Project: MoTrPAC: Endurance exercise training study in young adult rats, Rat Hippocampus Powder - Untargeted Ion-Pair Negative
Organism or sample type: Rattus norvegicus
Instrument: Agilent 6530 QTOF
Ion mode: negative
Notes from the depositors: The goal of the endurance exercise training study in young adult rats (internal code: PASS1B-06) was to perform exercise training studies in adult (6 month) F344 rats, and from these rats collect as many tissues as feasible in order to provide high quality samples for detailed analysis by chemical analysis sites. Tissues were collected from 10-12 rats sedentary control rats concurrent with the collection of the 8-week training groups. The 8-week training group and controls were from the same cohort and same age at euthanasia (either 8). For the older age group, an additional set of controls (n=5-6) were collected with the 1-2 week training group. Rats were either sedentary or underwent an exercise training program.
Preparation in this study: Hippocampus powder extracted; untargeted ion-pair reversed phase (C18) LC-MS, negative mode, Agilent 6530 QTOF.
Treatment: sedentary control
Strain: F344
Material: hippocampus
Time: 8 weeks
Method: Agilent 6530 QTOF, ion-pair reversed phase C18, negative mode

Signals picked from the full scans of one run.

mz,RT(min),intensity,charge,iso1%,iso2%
63.454,8.50,4.2e3,-,-,-
1070.149,8.50,4.0e3,-,-,-
1081.139,8.50,3.8e3,-,-,-
1059.157,8.50,3.7e3,-,-,-
1160.139,8.50,3.7e3,-,-,-
504.046,8.50,3.5e3,-,-,-
1098.100,8.50,2.9e3,-,-,-
896.616,8.50,2.5e3,2,82,-
707.136,8.50,2.2e3,-,-,-
63.133,8.50,1.6e3,-,-,-
65.395,8.50,1.3e3,-,-,-
1066.170,8.50,1.1e3,-,-,-
63.346,8.50,1.1e3,-,-,-
106.577,8.50,1.0e3,-,-,-
59.854,8.52,2.6e3,-,-,-
62.281,8.52,2.5e3,-,-,-
124.246,8.52,2.4e3,-,-,-
79.209,8.52,2.3e3,-,-,-
61.539,8.52,2.2e3,-,-,-
80.625,8.52,2.0e3,-,-,-
1077.182,8.52,1.9e3,-,-,-
80.685,8.52,1.9e3,-,-,-
793.044,8.52,1.6e3,-,-,-
62.386,8.52,1.6e3,-,-,-
63.533,8.52,1.6e3,-,-,-
1013.165,8.52,1.5e3,-,-,-
89.650,8.52,1.5e3,-,-,-
64.746,8.52,1.4e3,-,-,-
61.273,8.52,1.3e3,-,-,-
90.814,8.52,1.2e3,-,-,-
537.082,8.52,1.1e3,-,-,-
62.572,8.52,1.0e3,-,-,-
1056.189,8.53,3.9e3,-,-,-
60.037,8.53,3.6e3,-,-,-
59.907,8.53,3.5e3,-,-,-
60.117,8.53,3.4e3,-,-,-
59.880,8.53,3.3e3,-,-,-
61.063,8.53,3.3e3,-,-,-
61.114,8.53,3.2e3,-,-,-
60.009,8.53,2.8e3,-,-,-
61.168,8.53,2.7e3,-,-,-
60.064,8.53,2.6e3,-,-,-
78.961,8.53,2.5e3,-,-,-
80.506,8.53,2.4e3,-,-,-
61.777,8.53,2.4e3,-,-,-
79.267,8.53,2.4e3,-,-,-
89.744,8.53,2.3e3,-,-,-
61.010,8.53,2.2e3,-,-,-
80.564,8.53,2.1e3,-,-,-
79.328,8.53,2.0e3,-,-,-
102.172,8.53,1.9e3,-,-,-
100.743,8.53,1.9e3,-,-,-
81.930,8.53,1.8e3,-,-,-
89.837,8.53,1.8e3,-,-,-
81.811,8.53,1.8e3,-,-,-
61.856,8.53,1.7e3,-,-,-
666.102,8.53,1.6e3,-,-,-
91.887,8.53,1.6e3,-,-,-
124.457,8.53,1.5e3,-,-,-
718.110,8.53,1.4e3,-,-,-
102.303,8.53,1.4e3,-,-,-
125.729,8.53,1.4e3,-,-,-
61.906,8.53,1.4e3,-,-,-
81.990,8.53,1.4e3,-,-,-
103.610,8.53,1.3e3,-,-,-
90.769,8.53,1.3e3,-,-,-
75.262,8.53,1.2e3,-,-,-
1140.104,8.53,1.2e3,-,-,-
61.380,8.53,1.2e3,-,-,-
795.064,8.53,1.2e3,-,-,-
74.276,8.53,1.1e3,-,-,-
430.064,8.53,1.1e3,-,-,-
103.545,8.53,1.1e3,-,-,-
888.632,8.55,4.1e3,1,35,-
59.802,8.55,3.4e3,-,-,-
61.696,8.55,3.3e3,-,-,-
61.616,8.55,2.8e3,-,-,-
91.794,8.55,2.3e3,-,-,-
62.332,8.55,2.1e3,-,-,-
62.173,8.55,1.9e3,-,-,-
80.446,8.55,1.9e3,-,-,-
670.092,8.55,1.8e3,-,-,-
103.674,8.55,1.8e3,-,-,-
81.872,8.55,1.8e3,-,-,-
102.238,8.55,1.7e3,-,-,-
608.115,8.55,1.7e3,-,-,-
100.872,8.55,1.6e3,-,-,-
102.107,8.55,1.6e3,-,-,-
319.039,8.55,1.5e3,-,-,-
60.905,8.55,1.5e3,-,-,-
75.090,8.55,1.4e3,-,-,-
126.578,8.55,1.4e3,-,-,-
60.748,8.55,1.4e3,-,-,-
107.577,8.55,1.3e3,-,-,-
52.928,8.55,1.3e3,-,-,-
126.686,8.55,1.2e3,-,-,-
60.826,8.55,1.2e3,-,-,-
61.736,8.55,1.2e3,-,-,-
211.003,8.55,1.2e3,-,-,-
127.362,8.55,1.2e3,-,-,-
66.702,8.55,1.2e3,-,-,-
54.574,8.55,1.1e3,-,-,-
64.637,8.55,1.1e3,-,-,-
125.517,8.55,1.0e3,-,-,-
1065.170,8.57,4.0e3,-,-,-
1059.657,8.57,2.6e3,2,80,-
62.226,8.57,2.4e3,-,-,-
885.624,8.57,2.4e3,2,71,-
63.293,8.57,2.3e3,-,-,-
63.616,8.57,2.2e3,-,-,-
889.135,8.57,2.1e3,2,67,-
1080.138,8.57,2.1e3,-,-,-
63.505,8.57,1.7e3,-,-,-
65.151,8.57,1.5e3,-,-,-
60.955,8.57,1.4e3,-,-,-
62.120,8.57,1.4e3,-,-,-
65.233,8.57,1.4e3,-,-,-
64.259,8.57,1.4e3,-,-,-
51.227,8.57,1.3e3,-,-,-
128.929,8.57,1.3e3,-,-,-
65.069,8.57,1.3e3,-,-,-
62.973,8.57,1.2e3,-,-,-
1054.202,8.57,1.2e3,-,-,-
93.767,8.57,1.2e3,-,-,-
820.999,8.57,1.0e3,-,-,-
56.245,8.57,1.0e3,-,-,-
64.528,8.57,1.0e3,-,-,-
899.623,8.58,3.9e3,2,59,-
368.038,8.58,3.7e3,-,-,-
1070.648,8.58,3.5e3,-,-,-
731.078,8.58,3.4e3,1,30,-
1081.641,8.58,2.5e3,2,79,-
797.103,8.58,2.3e3,1,44,-
942.111,8.58,2.2e3,-,-,-
67.033,8.58,2.0e3,-,-,-
576.074,8.58,1.7e3,-,-,-
1161.142,8.58,1.5e3,-,-,-
54.651,8.58,1.4e3,-,-,-
445.033,8.58,1.3e3,-,-,-
66.375,8.58,1.2e3,-,-,-
51.375,8.58,1.1e3,-,-,-
83.067,8.58,1.1e3,-,-,-
64.311,8.58,1.1e3,-,-,-
1084.646,8.60,3.2e3,-,-,-
529.004,8.60,1.7e3,-,-,-
749.038,8.60,1.5e3,-,-,-
586.048,8.60,1.5e3,-,-,-
907.610,8.60,1.4e3,2,73,-
815.023,8.60,1.2e3,-,-,-
464.973,8.60,1.1e3,-,-,-
543.999,8.60,9.5e2,-,-,-
1182.122,8.62,3.1e3,1,36,-
461.997,8.62,2.0e3,-,-,-
507.019,8.62,1.8e3,-,-,-
1092.129,8.62,1.6e3,-,-,-
1102.121,8.62,1.5e3,-,-,-
509.995,8.62,1.5e3,-,-,-
568.047,8.62,1.5e3,-,-,-
884.284,8.62,1.4e3,-,-,-
466.013,8.62,1.1e3,-,-,-
812.034,8.62,1.0e3,-,-,-
926.331,8.62,1.0e3,-,-,-
472.085,8.62,9.9e2,-,-,-
942.613,8.62,9.9e2,-,-,-
532.043,8.63,4.2e3,1,25,-
513.036,8.63,4.1e3,1,23,-
516.011,8.63,3.4e3,-,-,-
1106.126,8.63,2.9e3,1,44,-
1185.092,8.63,2.5e3,-,-,-
446.994,8.63,2.4e3,-,-,-
816.046,8.63,2.3e3,-,-,-
835.058,8.63,2.2e3,1,31,-
1011.308,8.63,2.2e3,1,40,-
819.086,8.63,2.1e3,-,-,-
1164.103,8.63,1.8e3,-,-,-
608.031,8.63,1.8e3,-,-,-
1191.102,8.63,1.2e3,-,-,-
1120.084,8.63,1.2e3,-,-,-
885.055,8.65,3.2e3,1,33,-
915.108,8.65,2.1e3,-,-,-
937.089,8.65,1.6e3,-,-,-
822.060,8.65,1.6e3,-,-,-
901.029,8.65,9.8e2,-,-,-
970.033,8.67,2.0e3,-,-,-
537.993,8.67,1.8e3,-,-,-
920.032,8.67,1.4e3,-,-,-
614.046,8.67,1.4e3,-,-,-
879.038,8.67,1.0e3,-,-,-
535.018,8.68,2.3e3,1,32,-
617.022,8.70,1.2e3,-,-,-
964.015,8.70,1.0e3,-,-,-
705.058,8.72,1.2e3,-,-,-
600.989,8.73,1.5e3,-,-,-
685.964,8.75,1.5e3,-,-,-
130.945,8.77,1.8e3,-,-,-
422.996,8.77,9.7e2,-,-,-
61.989,8.83,4.0e3,-,-,-
59.015,8.83,1.2e3,-,-,-
472.002,8.83,1.1e3,-,-,-
1051.947,8.88,1.0e3,-,-,-
545.014,8.88,9.5e2,-,-,-
469.029,8.92,9.6e2,-,-,-
682.181,8.95,1.2e3,-,-,-
1024.153,8.97,1.7e3,-,-,-
328.045,8.97,1.4e3,-,-,-
1002.171,8.98,3.7e3,-,-,-
677.092,8.98,2.7e3,-,-,-
671.078,8.98,2.0e3,-,-,-
844.358,9.00,2.4e3,1,73,-
650.099,9.00,1.9e3,-,-,-
974.203,9.00,1.7e3,-,-,-
950.183,9.00,1.4e3,-,-,-
802.313,9.00,1.4e3,-,-,-
731.100,9.00,1.4e3,-,-,-
1102.243,9.00,1.4e3,-,-,-
948.176,9.00,1.3e3,-,-,-
871.177,9.00,1.0e3,-,-,-
733.049,9.00,9.8e2,-,-,-
1091.253,9.03,1.4e3,2,91,-
507.146,9.03,1.2e3,-,-,-
667.064,9.05,3.6e3,1,29,-
306.078,9.05,2.1e3,-,-,-
607.119,9.05,1.4e3,-,-,-
261.073,9.07,2.9e3,-,-,-
928.211,9.07,1.7e3,1,54,-
713.071,9.07,1.6e3,-,-,-
482.103,9.07,1.6e3,-,-,-
918.224,9.07,1.1e3,2,93,-
275.089,9.08,3.5e3,-,-,-
773.199,9.08,2.4e3,1,40,28
661.128,9.08,1.8e3,1,39,-
1055.270,9.08,1.4e3,2,107,-
909.223,9.08,1.1e3,-,-,-
636.128,9.10,2.5e3,-,-,-
1007.241,9.10,1.8e3,-,-,-
669.061,9.10,1.6e3,-,-,-
753.086,9.10,1.2e3,-,-,-
939.206,9.10,1.2e3,-,-,-
931.201,9.10,1.0e3,-,-,-
739.026,9.10,1.0e3,-,-,-
1066.760,9.10,9.8e2,-,-,-
247.058,9.12,2.3e3,-,-,-
1166.272,9.12,1.9e3,1,52,-
395.088,9.12,1.4e3,-,-,-
1002.171,9.12,1.2e3,1,75,-
734.071,9.12,1.0e3,-,-,-
903.170,9.12,1.0e3,-,-,-
881.193,9.13,1.3e3,-,-,-
740.085,9.15,1.4e3,-,-,-
1038.021,9.17,3.6e3,1,27,-
117.020,9.17,3.0e3,-,-,-
1170.202,9.17,1.1e3,-,-,-
972.196,9.17,9.5e2,-,-,-
1148.219,9.18,2.0e3,1,52,-
279.010,9.18,1.6e3,-,-,-
397.037,9.18,1.6e3,-,-,-
882.112,9.20,1.0e3,-,-,-
1099.155,9.22,1.7e3,1,70,-
320.063,9.22,1.6e3,-,-,-
747.107,9.22,1.4e3,-,-,-
350.038,9.22,1.1e3,-,-,-
78.960,9.22,1.1e3,-,-,-
528.024,9.22,9.9e2,-,-,-
843.138,9.23,4.0e3,-,-,-
304.061,9.23,2.8e3,-,-,-
1054.173,9.23,2.8e3,-,-,-
768.127,9.23,2.2e3,-,-,-
1001.144,9.23,1.3e3,-,-,-
564.063,9.23,1.2e3,-,-,-
1120.119,9.23,1.2e3,-,-,-
958.137,9.23,1.2e3,1,88,-
790.110,9.23,1.1e3,-,-,-
887.290,9.23,9.8e2,-,-,-
421.064,9.25,4.3e3,-,-,-
866.142,9.25,3.6e3,1,47,-
1077.179,9.25,3.4e3,1,49,-
557.093,9.25,2.8e3,-,-,-
1076.152,9.25,2.6e3,-,-,-
887.099,9.25,2.5e3,-,-,-
676.065,9.25,2.4e3,-,-,-
1098.134,9.25,2.1e3,-,-,-
909.082,9.25,2.0e3,1,39,-
888.122,9.25,1.7e3,-,-,-
443.047,9.25,1.6e3,-,-,-
210.029,9.25,1.5e3,-,-,-
718.148,9.25,1.3e3,-,-,-
1121.140,9.25,1.2e3,-,-,-
1035.213,9.27,3.9e3,1,36,-
236.024,9.27,3.4e3,-,-,-
61.989,9.27,2.3e3,-,-,-
868.139,9.28,4.1e3,1,25,-
931.131,9.28,2.0e3,1,53,-
404.150,9.28,1.7e3,-,-,-
953.116,9.28,1.4e3,-,-,-
1101.157,9.28,1.3e3,-,-,-
862.126,9.28,1.1e3,-,-,-
890.118,9.28,1.1e3,1,64,-
1073.167,9.28,1.0e3,-,-,-
859.069,9.30,4.2e3,-,-,-
322.045,9.30,2.1e3,-,-,-
1070.104,9.30,1.9e3,-,-,-
720.100,9.30,1.8e3,-,-,-
717.124,9.30,1.4e3,-,-,-
714.086,9.30,1.3e3,-,-,-
982.186,9.30,1.1e3,-,-,-
1009.097,9.30,1.0e3,-,-,-
711.105,9.30,9.9e2,-,-,-
820.048,9.32,3.4e3,-,-,-
711.032,9.32,3.3e3,-,-,-
669.034,9.32,2.6e3,-,-,-
648.031,9.32,1.5e3,-,-,-
513.096,9.32,1.3e3,-,-,-
663.013,9.32,1.0e3,-,-,-
796.010,9.32,9.6e2,-,-,-
672.007,9.33,3.4e3,-,-,-
912.112,9.33,1.6e3,1,44,-
685.003,9.33,1.1e3,-,-,-
691.047,9.33,1.0e3,-,-,-
861.073,9.33,9.5e2,-,-,-
133.014,9.35,3.4e3,-,-,-
1177.198,9.35,2.2e3,1,57,-
839.092,9.35,2.1e3,1,33,-
1197.050,9.35,1.8e3,1,40,-
1191.034,9.35,1.2e3,-,-,-
934.096,9.37,1.2e3,-,-,-
778.046,9.38,2.3e3,-,-,-
664.972,9.38,1.9e3,-,-,-
810.172,9.38,1.4e3,-,-,-
819.072,9.40,3.1e3,-,-,-
837.039,9.40,1.4e3,-,-,-
823.083,9.40,1.3e3,-,-,-
726.032,9.40,1.2e3,-,-,-
800.028,9.40,1.1e3,-,-,-
346.056,9.42,3.1e3,1,24,-
209.031,9.42,1.0e3,-,-,-
981.082,9.43,4.0e3,-,-,-
994.117,9.43,2.3e3,1,52,-
643.117,9.43,1.9e3,1,37,-
1016.096,9.43,1.9e3,-,-,-
1038.081,9.43,1.4e3,-,-,-
644.031,9.43,1.1e3,-,-,-
755.107,9.43,9.5e2,-,-,-
130.051,9.45,2.1e3,-,-,-
742.114,9.45,2.0e3,-,-,-
841.059,9.45,1.7e3,1,52,-
325.071,9.45,1.3e3,-,-,-
732.069,9.45,1.3e3,1,31,-
782.141,9.47,2.6e3,1,38,-
931.159,9.47,2.4e3,1,85,-
580.055,9.47,2.3e3,-,-,-
953.137,9.47,2.0e3,1,66,-
975.111,9.47,1.4e3,-,-,-
1036.317,9.47,1.1e3,1,50,-
477.147,9.47,1.0e3,-,-,-
521.105,9.48,3.1e3,-,-,-
764.092,9.48,1.4e3,-,-,-
890.136,9.48,1.1e3,1,56,-
499.129,9.50,2.3e3,-,-,-
543.087,9.50,1.6e3,1,41,-
1017.096,9.50,1.3e3,-,-,-
546.107,9.50,1.2e3,1,54,-
759.113,9.52,1.9e3,-,-,-
718.141,9.52,1.4e3,1,54,-
998.100,9.52,1.3e3,-,-,-
582.053,9.52,1.3e3,-,-,-
752.133,9.52,1.1e3,-,-,-
387.044,9.53,3.5e3,-,-,-
1004.116,9.53,3.3e3,1,49,-
1000.110,9.53,3.1e3,-,-,-
175.045,9.53,2.6e3,-,-,-
1026.101,9.53,1.7e3,1,51,-
1044.094,9.53,1.6e3,1,36,-
937.146,9.53,1.4e3,-,-,-
976.115,9.53,1.4e3,1,46,47
907.071,9.53,1.3e3,-,-,-
435.120,9.53,1.3e3,-,-,-
1177.152,9.53,1.3e3,-,-,-
88.041,9.53,1.2e3,-,-,-
915.168,9.53,1.2e3,-,-,-
688.064,9.53,1.2e3,-,-,-
929.056,9.53,1.1e3,-,-,-
385.086,9.53,1.1e3,-,-,-
708.104,9.53,1.1e3,-,-,-
1020.104,9.53,1.0e3,-,-,-
686.124,9.55,3.8e3,1,36,-
415.035,9.55,3.5e3,-,-,-
1028.106,9.55,3.2e3,1,43,27
612.065,9.55,2.5e3,1,33,-
710.044,9.55,1.5e3,-,-,-
740.117,9.55,1.3e3,1,57,-
505.061,9.55,1.1e3,-,-,-
1126.084,9.55,1.0e3,-,-,-
799.070,9.55,1.0e3,-,-,-
409.019,9.56,1.3e3,-,-,-
634.124,9.56,1.3e3,-,-,-
273.966,9.56,1.1e3,-,-,-
604.087,9.56,1.1e3,-,-,-
456.048,9.58,3.1e3,-,-,-
653.077,9.58,2.2e3,-,-,-
478.031,9.58,1.8e3,-,-,-
